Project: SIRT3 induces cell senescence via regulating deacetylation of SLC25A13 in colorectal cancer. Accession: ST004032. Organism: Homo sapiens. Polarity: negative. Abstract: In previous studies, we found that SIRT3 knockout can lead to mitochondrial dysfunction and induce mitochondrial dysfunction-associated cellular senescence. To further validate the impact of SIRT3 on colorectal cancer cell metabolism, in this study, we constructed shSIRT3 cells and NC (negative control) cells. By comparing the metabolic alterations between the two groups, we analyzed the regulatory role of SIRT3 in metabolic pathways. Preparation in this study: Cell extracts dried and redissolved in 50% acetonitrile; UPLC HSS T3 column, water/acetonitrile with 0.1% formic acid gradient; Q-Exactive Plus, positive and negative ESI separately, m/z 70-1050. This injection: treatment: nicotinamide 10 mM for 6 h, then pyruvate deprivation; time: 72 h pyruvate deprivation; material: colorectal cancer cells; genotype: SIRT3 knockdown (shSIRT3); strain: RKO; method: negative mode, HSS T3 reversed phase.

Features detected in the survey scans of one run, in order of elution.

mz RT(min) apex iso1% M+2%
566.104 1.18 3.8e5 - -
401.989 1.18 3.5e5 - -
496.039 1.18 3.1e5 - -
264.951 1.18 2.4e5 - -
436.964 1.18 1.9e5 - -
405.056 1.20 8.8e5 - -
222.841 1.20 5.2e5 - -
463.989 1.20 3.7e5 - -
500.071 1.20 3.1e5 - -
777.080 1.20 2.1e5 - -
134.045 1.21 1.2e6 - -
221.833 1.21 7.8e5 - -
458.946 1.21 3.4e5 - -
426.022 1.21 1.8e5 - -
271.999 1.22 1.2e6 - -
360.969 1.22 1.2e6 - -
402.009 1.22 6.7e5 - -
474.057 1.22 6.7e5 - -
325.043 1.22 3.5e5 - -
224.932 1.22 2.6e5 - -
755.097 1.24 2.8e5 - -
604.018 1.24 2.0e5 - -
579.082 1.24 1.6e5 - -
287.051 1.26 5.3e5 - -
182.021 1.26 2.5e5 - -
515.929 1.26 1.9e5 - -
215.867 1.27 7.1e5 - -
733.116 1.27 3.3e5 - -
432.937 1.27 2.8e5 - -
455.927 1.27 2.4e5 - -
327.008 1.27 1.6e5 - -
636.142 1.29 4.4e5 - -
582.037 1.29 2.8e5 - -
175.023 1.29 2.7e5 - -
453.929 1.29 2.3e5 - -
469.711 1.29 2.1e5 - -
343.993 1.29 1.9e5 - -
191.975 1.29 1.6e5 - -
133.010 1.30 8.2e5 - -
657.122 1.30 5.9e5 - -
